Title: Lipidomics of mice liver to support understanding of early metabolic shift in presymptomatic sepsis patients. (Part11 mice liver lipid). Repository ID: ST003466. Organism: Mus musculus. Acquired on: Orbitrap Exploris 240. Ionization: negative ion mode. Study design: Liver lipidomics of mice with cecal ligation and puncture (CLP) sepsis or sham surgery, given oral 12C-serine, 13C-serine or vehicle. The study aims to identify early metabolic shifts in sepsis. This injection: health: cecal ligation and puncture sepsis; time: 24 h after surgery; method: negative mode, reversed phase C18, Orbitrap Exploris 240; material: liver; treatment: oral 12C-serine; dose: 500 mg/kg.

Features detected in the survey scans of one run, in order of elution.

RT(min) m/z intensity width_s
9.99 204.974 2.4e5 35
9.99 1087.501 6.3e4 20
9.99 203.978 6.2e4 20
9.99 253.960 5.0e4 5
10.00 1112.497 9.7e4 16
10.00 1092.512 8.6e4 16
10.00 258.952 7.3e4 18
10.00 1036.491 6.9e4 13
10.00 1227.486 6.8e4 17
10.00 225.002 5.9e4 27
10.00 1288.450 5.5e4 21
10.01 957.541 9.3e4 16
10.01 777.613 8.9e4 11
10.01 1151.476 7.1e4 6
10.01 318.937 6.1e4 26
10.02 1158.495 2.0e5 16
10.02 983.548 1.4e5 16
10.02 1164.513 1.2e5 19
10.02 1020.510 1.2e5 16
10.02 1019.513 1.1e5 17
10.02 222.985 7.7e4 26
10.02 896.496 6.8e4 13
10.02 1128.540 5.7e4 15
10.02 1180.484 5.4e4 18
10.02 1040.504 5.1e4 6
10.02 1082.478 5.0e4 15
10.03 977.535 1.4e5 14
10.03 952.520 1.2e5 15
10.03 916.563 1.2e5 16
10.03 203.082 7.6e4 14
10.03 975.523 7.0e4 14
10.03 417.207 6.5e4 18
10.03 771.574 6.1e4 5
10.03 1108.487 5.4e4 19
10.03 1024.525 5.3e4 19
10.03 964.487 5.1e4 11
10.04 966.505 1.6e5 16
10.04 1045.517 1.5e5 16
10.04 834.526 1.0e5 10
10.04 203.074 7.1e4 14
10.04 968.507 5.5e4 12
10.04 1080.477 5.3e4 17
10.05 982.540 2.4e5 15
10.05 1034.554 1.9e5 19
10.05 1018.511 1.9e5 17
10.05 964.571 1.9e5 13
10.05 608.526 1.8e5 10
10.05 608.331 1.0e5 26
10.05 1074.528 8.8e4 11
10.05 1050.525 8.8e4 16
10.05 1160.501 5.8e4 19
10.05 1031.544 5.1e4 16
10.06 203.087 1.7e5 13
10.06 958.538 7.8e4 7
10.06 940.508 6.7e4 12
10.06 1032.554 5.9e4 13
10.07 555.384 2.3e5 11
10.07 979.523 1.3e5 12
10.07 1034.489 9.3e4 20
10.07 207.651 8.4e4 11
10.07 495.244 7.5e4 26
10.07 905.534 7.4e4 16
10.07 676.513 5.8e4 11
10.07 1014.560 5.7e4 14
10.08 992.567 2.2e5 15
10.08 565.281 1.1e5 33
10.08 1017.523 1.1e5 15
10.08 965.573 1.1e5 10
10.08 201.071 8.9e4 11
10.08 772.594 6.8e4 9
10.08 445.239 6.0e4 10
10.08 460.104 5.5e4 36
10.08 998.522 5.5e4 9
10.08 1075.531 5.5e4 16
10.10 1044.510 1.5e5 16
10.10 1060.555 1.0e5 16
10.10 967.511 1.0e5 16
10.10 843.567 9.6e4 11
10.10 1142.516 8.2e4 14
10.10 609.529 7.8e4 10
10.11 1090.507 2.8e5 16
10.11 830.508 2.5e5 11
10.11 945.573 2.3e5 14
10.11 1159.499 1.3e5 16
10.11 1089.505 1.2e5 15
10.11 239.903 1.1e5 20
10.11 1047.512 8.4e4 15
10.11 724.528 8.4e4 12
10.11 522.195 8.1e4 11
10.11 281.950 7.2e4 17
10.11 205.988 5.9e4 18
10.11 1152.480 5.6e4 11
10.12 1012.559 1.7e5 14
10.12 1021.517 1.7e5 12
10.12 951.530 1.5e5 15
10.12 976.522 1.0e5 15
10.12 495.220 5.1e4 18
10.13 1035.563 2.1e5 15
10.13 1030.541 2.0e5 15
10.13 978.524 1.6e5 14
10.13 972.520 1.0e5 16
10.13 902.519 7.9e4 12
10.13 1035.494 7.1e4 17
10.13 981.521 6.0e4 14
10.13 1080.546 5.6e4 15
10.13 1176.473 5.3e4 10
10.13 830.429 5.3e4 14
10.14 904.527 1.1e5 5
10.14 507.293 6.9e4 18
10.14 1148.466 6.0e4 18
10.14 1181.490 5.0e4 7
10.15 950.524 2.7e5 16
10.15 1226.482 1.1e5 18
10.15 770.568 1.1e5 11
10.15 1102.476 8.6e4 18
10.16 956.535 1.6e5 17
10.16 1046.516 9.8e4 15
10.16 801.475 9.0e4 7
10.17 300.003 6.2e4 38
10.17 754.538 5.9e4 10
10.18 1048.512 5.5e4 16
10.18 1174.468 5.2e4 18
10.19 847.484 7.9e4 12
10.19 774.482 5.4e4 8
10.21 784.511 2.7e5 11
10.21 1086.498 1.1e5 19
10.21 925.598 1.0e5 10
10.21 1122.528 6.6e4 18
10.21 723.463 6.3e4 13
10.22 679.496 2.2e5 11
10.22 986.566 9.0e4 11
10.22 852.498 7.9e4 10
10.22 342.051 5.8e4 14
10.23 747.484 2.1e5 13
10.23 846.480 1.6e5 11
10.23 795.466 1.0e5 12
10.23 794.570 5.5e4 9
10.24 924.594 1.6e5 12
10.24 274.960 8.8e4 11
10.24 678.499 6.4e4 6
10.24 746.487 5.5e4 12
10.24 846.576 4.9e4 11
10.25 760.354 1.8e5 12
10.25 254.957 1.5e5 14
10.25 372.901 1.4e5 14
10.25 261.892 1.4e5 11
10.25 762.352 1.2e5 13
10.25 434.872 9.5e4 13
10.26 750.325 2.6e5 9
10.26 754.320 9.4e4 9
10.27 215.868 2.3e5 9
10.27 205.840 1.9e5 9
10.27 217.866 1.6e5 9
10.27 229.921 1.3e5 15
10.27 502.859 9.5e4 11
10.27 748.487 8.3e4 13
10.27 263.889 8.3e4 11
10.27 313.968 6.1e4 12
10.28 207.837 2.0e5 9
10.28 440.889 1.8e5 10
10.28 310.931 1.5e5 11
10.28 378.918 1.1e5 11
10.28 248.900 8.9e4 11
10.28 576.863 5.9e4 9
10.28 303.939 4.9e4 11
10.29 508.876 1.0e5 9
10.29 321.904 7.3e4 13
10.29 246.965 6.7e4 13
10.29 310.870 6.0e4 9
10.30 255.822 1.2e5 9
10.30 257.819 1.1e5 9
10.30 308.908 1.1e5 12
10.30 570.846 8.7e4 11
10.30 761.357 6.9e4 17
10.32 736.528 8.1e4 12
10.32 226.966 6.8e4 14
10.32 232.915 5.2e4 11
10.33 504.135 1.2e5 10
10.34 502.138 2.1e5 10
10.34 492.109 1.3e5 9
10.34 231.917 1.0e5 13
10.34 209.834 8.6e4 11
10.34 223.839 6.5e4 9
10.34 241.946 6.4e4 5
10.34 514.164 5.7e4 5
10.34 310.905 5.5e4 10
10.35 1101.464 1.1e5 5
10.35 1168.450 6.0e4 7
10.35 1096.448 6.0e4 20
10.35 1106.411 5.2e4 5
10.35 1110.414 5.2e4 4
10.35 231.871 5.1e4 22
10.36 986.473 9.7e4 18
10.36 1163.433 8.1e4 9
10.36 1054.459 6.4e4 6
10.36 1024.446 5.9e4 10
10.36 1112.418 4.9e4 5
10.37 980.455 1.8e5 16
10.37 908.467 9.9e4 16
10.37 1078.463 8.6e4 14
